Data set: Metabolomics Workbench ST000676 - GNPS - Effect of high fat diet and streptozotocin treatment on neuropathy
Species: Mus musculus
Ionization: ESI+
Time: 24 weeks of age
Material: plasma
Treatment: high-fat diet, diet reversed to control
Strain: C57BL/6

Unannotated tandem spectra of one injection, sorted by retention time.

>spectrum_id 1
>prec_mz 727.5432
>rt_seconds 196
# ProductMz,intensity
309.211,11
323.228,3
383.254,8
443.270,25
607.504,4
667.524,100
$$$$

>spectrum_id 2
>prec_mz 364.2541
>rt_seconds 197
# ProductMz,intensity
96.088,3
253.254,4
254.260,3
255.258,12
272.265,3
273.263,3
323.226,100
327.298,3
328.292,3
329.296,72
341.246,3
347.263,4
347.308,45
364.259,6
$$$$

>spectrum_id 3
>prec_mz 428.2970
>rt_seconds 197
# ProductMz,intensity
88.114,10
144.984,10
176.045,17
308.249,24
309.257,6
327.219,100
327.238,21
346.225,11
368.272,14
368.291,28
387.235,41
410.372,9
411.367,9
411.376,15
$$$$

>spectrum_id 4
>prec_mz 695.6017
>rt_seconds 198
# ProductMz,intensity
59.063,3
329.240,3
350.309,5
351.309,100
580.540,37
635.498,7
695.605,44
$$$$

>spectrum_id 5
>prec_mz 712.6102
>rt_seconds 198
# ProductMz,intensity
367.283,98
368.286,100
652.538,4
$$$$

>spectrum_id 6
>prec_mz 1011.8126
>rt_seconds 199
# ProductMz,intensity
653.517,3
667.523,65
727.442,2
727.473,2
727.543,6
951.622,5
951.660,2
951.726,8
951.786,2
1011.814,100
$$$$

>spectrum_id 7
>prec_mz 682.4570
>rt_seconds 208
# ProductMz,intensity
59.062,8
119.084,4
133.065,2
292.180,2
307.111,3
411.175,4
531.282,9
581.270,2
622.192,6
636.149,3
637.343,12
665.350,14
665.525,3
682.459,100
$$$$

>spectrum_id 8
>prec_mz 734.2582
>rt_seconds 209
# ProductMz,intensity
616.179,100
638.146,3
638.171,3
674.235,26
734.250,16
$$$$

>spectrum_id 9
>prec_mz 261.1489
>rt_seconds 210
# ProductMz,intensity
88.111,25
98.975,100
99.975,17
99.983,26
140.000,62
140.969,52
141.010,31
158.998,66
160.004,11
160.034,72
161.101,44
184.096,36
201.056,37
242.946,14
$$$$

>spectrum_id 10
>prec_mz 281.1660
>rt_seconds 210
# ProductMz,intensity
121.028,3
122.031,3
123.036,2
149.022,52
150.026,73
151.028,100
205.088,7
206.087,9
207.091,22
281.166,31
$$$$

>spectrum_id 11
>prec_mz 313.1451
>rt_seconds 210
# ProductMz,intensity
91.055,63
128.950,2
142.093,3
149.023,100
205.082,39
239.066,7
269.035,12
281.254,4
295.218,5
296.277,4
313.147,73
$$$$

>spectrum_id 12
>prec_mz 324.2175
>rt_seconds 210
# ProductMz,intensity
69.071,14
112.075,33
127.084,6
146.063,31
149.021,93
198.160,8
205.076,14
205.087,26
240.133,9
241.162,9
279.160,100
289.253,19
307.155,7
307.263,12
$$$$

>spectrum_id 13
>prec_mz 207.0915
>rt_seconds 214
# ProductMz,intensity
64.980,10
67.054,13
91.058,22
150.024,9
151.046,28
165.100,30
165.925,40
165.953,71
190.071,32
190.998,43
207.095,100
$$$$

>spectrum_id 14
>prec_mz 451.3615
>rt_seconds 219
# ProductMz,intensity
59.062,100
60.065,19
60.082,8
149.022,6
173.076,19
301.145,11
304.961,3
350.232,4
391.283,5
392.292,9
393.242,4
410.274,4
433.298,3
434.147,4
$$$$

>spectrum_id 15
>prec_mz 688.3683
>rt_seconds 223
# ProductMz,intensity
105.069,6
149.022,16
279.160,6
280.161,7
285.171,7
391.284,21
392.290,16
393.290,20
431.228,27
511.253,5
549.267,12
551.286,42
671.348,64
688.377,100
$$$$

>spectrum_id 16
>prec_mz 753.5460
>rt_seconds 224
# ProductMz,intensity
325.254,5
335.239,14
353.250,15
413.265,9
460.252,18
475.291,5
478.264,79
496.279,68
693.244,7
718.488,6
736.471,9
736.497,22
736.525,100
753.552,62
$$$$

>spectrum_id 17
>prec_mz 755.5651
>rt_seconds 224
# ProductMz,intensity
126.022,4
337.254,5
355.261,5
462.269,30
480.280,100
498.290,53
738.532,41
755.563,50
$$$$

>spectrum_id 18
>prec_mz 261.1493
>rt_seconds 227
# ProductMz,intensity
97.988,17
98.973,100
99.976,13
140.004,15
141.009,25
142.086,20
159.030,26
160.000,21
200.056,24
201.073,24
202.117,24
226.124,19
226.143,31
244.207,26
$$$$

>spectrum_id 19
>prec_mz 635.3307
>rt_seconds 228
# ProductMz,intensity
163.108,1
219.175,4
223.049,1
241.189,2
279.114,2
335.192,1
361.096,2
417.150,2
467.135,7
523.204,11
573.194,2
579.265,18
618.188,4
635.327,100
$$$$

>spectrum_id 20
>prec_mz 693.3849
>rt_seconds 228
# ProductMz,intensity
59.062,3
301.139,7
302.146,6
303.151,4
413.268,9
414.269,25
415.275,19
415.371,1
633.138,1
633.179,4
693.384,100
$$$$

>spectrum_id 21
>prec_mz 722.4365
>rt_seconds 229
# ProductMz,intensity
88.112,43
392.286,13
413.254,10
413.276,16
446.271,10
579.348,15
607.554,12
617.185,100
618.141,12
618.187,26
620.195,12
660.134,41
662.161,12
705.501,13
$$$$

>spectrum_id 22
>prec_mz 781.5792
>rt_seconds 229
# ProductMz,intensity
126.022,4
184.072,8
337.251,6
337.265,3
355.267,6
391.152,2
462.272,31
480.277,100
498.291,55
746.539,3
764.553,38
764.597,3
781.585,32
$$$$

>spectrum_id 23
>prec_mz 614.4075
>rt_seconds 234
# ProductMz,intensity
133.064,7
177.090,100
285.172,3
302.134,3
335.130,5
336.132,6
413.269,3
415.235,24
496.152,5
541.167,5
555.170,51
555.353,7
597.387,7
597.435,5
$$$$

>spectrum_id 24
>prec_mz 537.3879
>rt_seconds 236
# ProductMz,intensity
59.062,6
129.056,14
147.064,14
239.234,13
259.136,6
281.053,7
282.052,8
385.296,91
403.310,85
417.338,6
504.106,6
519.391,6
520.118,11
537.381,100
$$$$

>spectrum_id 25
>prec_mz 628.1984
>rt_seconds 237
# ProductMz,intensity
207.032,4
223.063,21
241.076,3
266.999,13
281.051,14
297.083,7
341.019,14
355.071,72
371.100,100
429.089,15
445.123,28
593.162,8
611.164,5
628.197,74
$$$$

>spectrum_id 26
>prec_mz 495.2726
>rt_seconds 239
# ProductMz,intensity
301.139,3
413.266,100
477.397,15
495.269,18
$$$$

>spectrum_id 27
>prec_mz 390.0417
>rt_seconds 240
# ProductMz,intensity
111.043,11
129.055,25
130.059,11
131.061,11
149.021,15
242.180,9
261.195,11
348.993,12
349.066,25
355.247,13
355.285,28
372.313,13
373.227,9
373.325,100
$$$$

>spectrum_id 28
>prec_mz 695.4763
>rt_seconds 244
# ProductMz,intensity
219.174,95
242.113,4
404.217,3
460.282,5
580.537,87
622.386,5
678.454,48
695.480,100
$$$$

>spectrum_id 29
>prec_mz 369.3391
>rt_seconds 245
# ProductMz,intensity
59.062,9
85.065,16
88.113,12
89.117,7
128.953,6
164.954,30
262.934,4
266.980,100
267.270,7
285.272,4
301.142,24
310.172,4
324.326,12
369.342,98
$$$$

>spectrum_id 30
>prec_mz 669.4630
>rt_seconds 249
# ProductMz,intensity
59.061,27
119.085,10
219.172,100
279.097,17
279.152,7
413.264,18
596.367,25
596.379,8
596.391,10
616.152,9
616.183,54
625.205,10
652.342,8
652.379,12
$$$$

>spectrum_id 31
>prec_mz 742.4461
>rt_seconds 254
# ProductMz,intensity
219.173,10
220.098,3
263.109,1
306.109,7
350.336,1
521.134,1
524.277,9
594.163,2
638.163,13
656.183,3
682.374,1
698.221,1
725.468,1
742.450,100
$$$$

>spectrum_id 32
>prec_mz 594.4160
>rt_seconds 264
# ProductMz,intensity
119.085,29
291.237,2
307.229,3
443.318,7
457.296,6
577.392,100
594.421,87
$$$$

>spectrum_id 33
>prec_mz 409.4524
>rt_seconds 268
# ProductMz,intensity
71.086,1
113.132,1
149.022,23
150.026,11
167.033,4
168.036,2
213.231,1
241.264,1
262.150,1
279.160,2
280.163,2
391.288,1
392.288,26
409.453,100
$$$$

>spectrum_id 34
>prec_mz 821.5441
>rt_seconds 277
# ProductMz,intensity
184.074,4
219.174,14
350.172,37
430.258,2
431.242,3
568.341,35
603.344,2
748.442,3
786.509,100
804.521,8
818.914,3
$$$$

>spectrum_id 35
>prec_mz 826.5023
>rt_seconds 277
# ProductMz,intensity
149.022,1
184.071,3
279.162,1
293.169,1
390.173,1
391.284,5
419.314,5
435.358,1
436.345,2
436.376,1
608.329,2
808.578,10
808.613,4
826.503,100
$$$$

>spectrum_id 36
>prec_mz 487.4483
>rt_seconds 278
# ProductMz,intensity
59.062,30
97.076,8
102.130,1
209.084,3
301.144,2
427.249,6
427.354,1
431.144,4
445.367,6
452.397,2
469.352,1
469.373,7
470.194,1
487.450,100
$$$$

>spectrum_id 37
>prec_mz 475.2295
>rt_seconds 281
# ProductMz,intensity
147.020,5
148.024,3
165.031,2
306.038,2
307.040,2
362.101,3
363.104,7
417.163,2
418.165,28
419.167,100
419.262,3
475.231,74
$$$$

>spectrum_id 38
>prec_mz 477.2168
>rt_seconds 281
# ProductMz,intensity
159.079,2
193.041,3
213.164,4
215.143,11
223.051,14
243.173,4
271.207,17
279.115,29
305.034,14
335.179,57
361.097,41
417.161,100
477.221,8
$$$$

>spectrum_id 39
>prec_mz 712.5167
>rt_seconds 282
# ProductMz,intensity
88.114,26
89.119,12
184.068,5
509.202,6
621.317,28
643.286,4
644.266,4
644.290,13
644.310,8
652.139,16
652.346,4
668.324,7
694.366,49
712.513,100
$$$$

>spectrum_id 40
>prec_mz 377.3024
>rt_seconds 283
# ProductMz,intensity
149.019,1
217.046,1
235.064,3
256.963,11
261.043,8
279.046,1
359.240,1
377.304,100
$$$$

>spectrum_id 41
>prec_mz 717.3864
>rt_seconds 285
# ProductMz,intensity
97.076,34
184.072,13
554.450,1
557.184,1
566.313,1
615.198,2
616.181,21
621.300,3
621.328,2
622.313,6
622.336,1
639.352,3
659.256,1
717.383,100
$$$$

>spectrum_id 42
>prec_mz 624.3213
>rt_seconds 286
# ProductMz,intensity
224.055,2
272.207,2
280.119,2
281.121,2
336.179,2
337.184,2
455.127,4
456.134,3
510.190,3
511.191,13
512.196,17
567.261,5
568.259,17
624.323,100
$$$$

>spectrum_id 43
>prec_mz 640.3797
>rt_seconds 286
# ProductMz,intensity
223.053,4
279.117,4
280.121,5
336.183,6
337.186,5
454.130,5
455.133,8
509.190,4
510.192,18
511.195,26
566.256,11
567.258,32
622.320,9
623.321,100
$$$$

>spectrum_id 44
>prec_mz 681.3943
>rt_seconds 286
# ProductMz,intensity
223.053,4
271.207,5
279.116,6
335.179,10
453.126,10
509.189,33
565.252,41
619.333,2
621.315,100
622.324,9
$$$$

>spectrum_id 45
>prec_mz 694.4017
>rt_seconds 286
# ProductMz,intensity
74.098,11
509.193,1
579.538,29
621.317,5
692.181,1
694.403,100
$$$$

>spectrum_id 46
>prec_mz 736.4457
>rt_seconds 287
# ProductMz,intensity
115.090,1
116.143,39
509.194,2
616.178,1
621.319,6
622.314,3
622.346,1
623.321,11
676.234,1
736.448,100
$$$$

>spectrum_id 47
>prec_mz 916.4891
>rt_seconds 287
# ProductMz,intensity
509.188,6
565.250,11
621.314,100
638.340,45
916.493,8
$$$$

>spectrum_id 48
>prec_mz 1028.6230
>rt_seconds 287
# ProductMz,intensity
391.288,3
509.191,3
565.244,8
621.314,100
638.341,42
1028.620,13
$$$$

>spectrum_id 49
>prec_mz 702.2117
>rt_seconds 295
# ProductMz,intensity
184.072,10
223.064,8
266.998,5
281.051,13
297.086,6
341.020,16
355.071,33
371.104,34
429.094,22
445.121,26
616.176,9
643.301,52
667.181,6
702.217,100
$$$$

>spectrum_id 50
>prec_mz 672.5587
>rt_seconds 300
# ProductMz,intensity
253.196,5
307.244,4
325.252,3
335.237,5
353.250,36
371.259,48
389.271,59
414.306,3
432.316,10
614.189,3
627.422,3
637.514,3
655.523,8
672.560,100
$$$$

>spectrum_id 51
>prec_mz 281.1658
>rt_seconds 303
# ProductMz,intensity
121.027,3
122.031,3
123.032,3
149.023,54
150.026,67
151.028,100
205.083,3
206.090,7
207.092,17
281.165,23
$$$$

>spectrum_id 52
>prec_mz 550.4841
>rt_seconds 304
# ProductMz,intensity
88.112,43
184.075,3
317.106,4
318.116,4
382.139,5
383.366,4
437.188,9
438.192,16
490.260,13
494.255,16
509.237,2
533.411,2
533.458,3
550.488,100
$$$$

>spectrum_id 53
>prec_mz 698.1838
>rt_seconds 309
# ProductMz,intensity
498.152,2
514.463,3
515.464,10
521.142,10
594.172,16
638.163,100
638.459,5
639.458,19
656.177,13
698.183,67
$$$$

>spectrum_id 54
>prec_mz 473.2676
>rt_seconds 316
# ProductMz,intensity
59.062,15
88.111,3
97.068,1
301.138,6
378.920,2
413.253,2
413.278,3
414.271,3
417.157,14
417.183,2
441.324,1
441.352,7
456.440,1
473.264,100
$$$$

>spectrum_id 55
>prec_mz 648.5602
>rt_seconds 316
# ProductMz,intensity
159.116,3
319.238,4
337.252,12
355.265,68
373.275,81
391.286,100
613.523,4
631.534,12
648.558,53
$$$$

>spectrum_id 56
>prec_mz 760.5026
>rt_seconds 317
# ProductMz,intensity
184.072,31
185.076,4
309.296,4
549.492,4
619.478,3
701.578,6
702.568,100
743.543,5
$$$$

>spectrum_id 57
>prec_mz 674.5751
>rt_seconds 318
# ProductMz,intensity
309.243,2
319.241,2
337.252,5
355.265,45
373.277,52
391.285,68
555.181,3
557.170,3
614.187,70
616.180,100
639.534,5
657.537,10
674.576,57
$$$$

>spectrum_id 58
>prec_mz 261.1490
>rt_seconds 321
# ProductMz,intensity
98.975,100
99.980,10
139.998,12
158.004,17
158.997,26
159.021,6
200.019,31
200.969,19
219.098,20
220.020,10
226.106,10
226.127,20
244.117,11
261.147,8
$$$$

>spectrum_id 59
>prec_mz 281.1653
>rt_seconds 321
# ProductMz,intensity
121.029,4
122.029,3
123.033,3
149.022,60
150.026,84
151.027,100
205.086,5
206.092,9
207.091,20
281.165,28
$$$$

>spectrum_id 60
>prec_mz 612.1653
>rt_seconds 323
# ProductMz,intensity
207.035,16
223.064,21
281.051,71
297.083,69
299.065,4
355.071,100
357.078,4
371.084,4
371.110,5
373.083,8
419.237,10
539.282,8
595.146,23
595.363,30
$$$$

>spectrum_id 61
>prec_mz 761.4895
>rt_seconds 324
# ProductMz,intensity
184.072,21
219.175,97
313.275,14
549.497,17
550.479,15
550.498,31
576.270,34
614.184,17
632.334,54
688.394,55
703.587,11
744.445,11
744.480,21
761.487,100
$$$$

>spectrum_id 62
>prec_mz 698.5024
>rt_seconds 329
# ProductMz,intensity
119.085,6
519.373,2
521.142,10
594.167,13
638.162,89
653.446,23
656.178,10
698.504,100
$$$$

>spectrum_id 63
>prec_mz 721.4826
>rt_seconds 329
# ProductMz,intensity
69.046,3
119.082,2
184.072,100
616.166,6
616.192,11
617.175,25
619.191,3
619.211,2
622.341,4
653.442,20
661.122,4
661.169,3
675.230,6
721.487,89
$$$$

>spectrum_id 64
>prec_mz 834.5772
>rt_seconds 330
# ProductMz,intensity
184.073,2
293.226,2
311.236,2
313.275,15
385.275,2
427.370,1
489.309,3
623.512,2
641.520,4
649.523,27
752.523,2
776.553,1
776.596,1
834.568,100
$$$$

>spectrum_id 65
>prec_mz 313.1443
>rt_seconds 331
# ProductMz,intensity
65.041,5
91.054,74
121.033,8
149.022,100
170.078,3
181.082,4
205.084,29
269.032,4
296.222,3
313.148,74
$$$$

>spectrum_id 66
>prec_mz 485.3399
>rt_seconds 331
# ProductMz,intensity
59.063,100
88.113,13
301.134,4
364.969,7
383.131,8
450.392,8
467.341,48
467.362,32
467.394,6
467.476,6
$$$$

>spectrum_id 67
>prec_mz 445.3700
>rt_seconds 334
# ProductMz,intensity
139.075,5
139.113,5
185.116,26
186.121,15
203.132,4
298.249,6
307.301,6
315.254,6
316.265,5
417.379,5
427.340,4
427.368,7
428.382,45
445.372,100
$$$$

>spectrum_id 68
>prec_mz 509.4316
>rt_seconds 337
# ProductMz,intensity
59.061,28
118.081,1
119.024,12
119.036,10
119.080,5
149.020,8
301.137,19
391.299,28
391.323,4
409.326,9
451.385,32
492.489,7
509.433,100
$$$$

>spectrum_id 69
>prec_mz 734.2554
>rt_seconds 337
# ProductMz,intensity
184.072,3
616.181,100
674.227,24
734.249,13
$$$$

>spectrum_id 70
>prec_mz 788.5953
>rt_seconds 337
# ProductMz,intensity
184.072,11
730.544,100
788.596,39
$$$$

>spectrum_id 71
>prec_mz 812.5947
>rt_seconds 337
# ProductMz,intensity
184.072,12
601.524,6
627.537,3
752.523,5
754.542,100
804.555,11
$$$$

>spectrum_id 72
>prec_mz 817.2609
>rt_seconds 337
# ProductMz,intensity
179.104,20
184.072,36
219.174,39
688.382,14
730.519,16
730.552,100
782.525,17
800.512,16
800.537,20
804.578,13
805.569,24
806.569,36
807.561,14
817.271,81
$$$$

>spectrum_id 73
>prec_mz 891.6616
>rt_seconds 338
# ProductMz,intensity
184.072,5
613.525,3
614.522,21
761.588,7
804.560,100
874.556,4
891.660,13
$$$$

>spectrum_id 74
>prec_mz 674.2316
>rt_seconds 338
# ProductMz,intensity
353.252,3
371.263,3
389.261,2
389.278,3
614.186,44
616.181,100
674.229,21
$$$$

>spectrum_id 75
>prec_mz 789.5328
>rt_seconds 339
# ProductMz,intensity
184.073,14
730.536,4
731.544,100
752.534,3
780.564,5
781.556,7
$$$$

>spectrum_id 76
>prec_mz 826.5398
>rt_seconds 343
# ProductMz,intensity
184.073,2
621.495,1
643.472,13
767.467,15
768.565,1
780.557,2
781.570,1
808.585,1
826.543,100
$$$$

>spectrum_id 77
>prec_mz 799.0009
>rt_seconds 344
# ProductMz,intensity
149.018,20
167.026,20
184.072,100
262.244,14
279.158,19
391.289,55
391.304,42
496.323,84
542.309,26
739.484,30
780.587,23
782.546,39
784.570,23
795.538,16
$$$$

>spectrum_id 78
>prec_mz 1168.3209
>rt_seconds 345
# ProductMz,intensity
595.469,4
719.468,6
743.464,4
756.557,16
775.540,4
776.030,10
776.536,12
778.542,88
779.548,10
780.553,10
780.596,2
802.544,41
803.537,3
1168.318,100
$$$$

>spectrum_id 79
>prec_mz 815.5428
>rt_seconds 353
# ProductMz,intensity
184.073,26
185.076,2
674.523,2
756.561,7
757.563,94
782.579,3
783.578,2
801.546,3
802.544,8
806.576,100
807.579,91
$$$$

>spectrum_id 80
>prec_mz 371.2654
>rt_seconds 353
# ProductMz,intensity
102.089,7
111.044,5
129.052,5
136.931,4
147.063,4
162.941,18
162.951,5
222.906,6
227.186,9
259.192,7
264.265,21
354.378,7
362.266,17
371.263,100
$$$$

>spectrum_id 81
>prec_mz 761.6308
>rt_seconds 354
# ProductMz,intensity
184.072,22
703.578,100
$$$$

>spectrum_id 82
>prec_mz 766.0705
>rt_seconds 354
# ProductMz,intensity
184.073,33
542.486,8
543.505,3
583.476,8
645.492,16
666.492,25
667.499,3
703.580,67
707.478,10
707.534,4
725.558,100
726.568,19
727.573,7
766.063,25
$$$$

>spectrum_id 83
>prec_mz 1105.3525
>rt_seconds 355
# ProductMz,intensity
184.072,17
666.460,19
703.581,100
704.590,23
725.565,90
726.556,28
727.547,12
782.580,12
783.580,9
804.527,15
804.569,21
806.569,32
1061.478,11
1105.349,95
$$$$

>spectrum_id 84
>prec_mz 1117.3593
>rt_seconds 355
# ProductMz,intensity
666.496,6
703.570,33
703.599,10
725.569,82
726.564,28
726.592,7
727.574,8
778.541,5
804.549,10
804.598,6
805.573,13
806.570,18
828.551,13
1117.360,100
$$$$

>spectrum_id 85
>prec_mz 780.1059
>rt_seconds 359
# ProductMz,intensity
184.072,100
574.497,4
596.473,22
597.475,14
618.195,5
720.465,20
721.474,16
756.556,7
778.537,8
$$$$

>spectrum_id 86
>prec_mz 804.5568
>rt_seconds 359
# ProductMz,intensity
146.980,1
184.073,3
413.269,1
414.273,1
599.507,2
621.490,10
745.485,13
746.570,1
801.995,1
804.559,100
$$$$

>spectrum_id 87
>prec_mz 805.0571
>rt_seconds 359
# ProductMz,intensity
146.980,12
184.072,33
414.275,5
599.507,16
600.514,11
621.492,96
622.494,70
745.484,100
746.488,79
746.566,5
779.542,6
782.591,4
801.996,4
805.055,24
$$$$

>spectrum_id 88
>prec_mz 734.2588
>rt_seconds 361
# ProductMz,intensity
124.999,3
184.073,100
185.076,29
186.077,13
616.180,11
674.229,3
732.222,3
$$$$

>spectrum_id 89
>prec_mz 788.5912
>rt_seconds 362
# ProductMz,intensity
184.072,17
313.275,12
339.289,12
361.273,4
577.521,30
595.531,5
599.510,3
605.518,4
647.507,100
729.499,6
730.598,6
$$$$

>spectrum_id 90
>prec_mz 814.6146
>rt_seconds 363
# ProductMz,intensity
184.072,53
339.289,2
550.330,2
603.538,12
631.522,4
673.522,9
754.538,12
756.558,100
$$$$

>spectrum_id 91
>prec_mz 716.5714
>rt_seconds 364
# ProductMz,intensity
184.072,16
264.270,5
518.494,9
518.525,1
520.518,2
536.506,17
554.500,4
575.497,3
609.256,2
614.164,2
698.562,39
716.570,100
$$$$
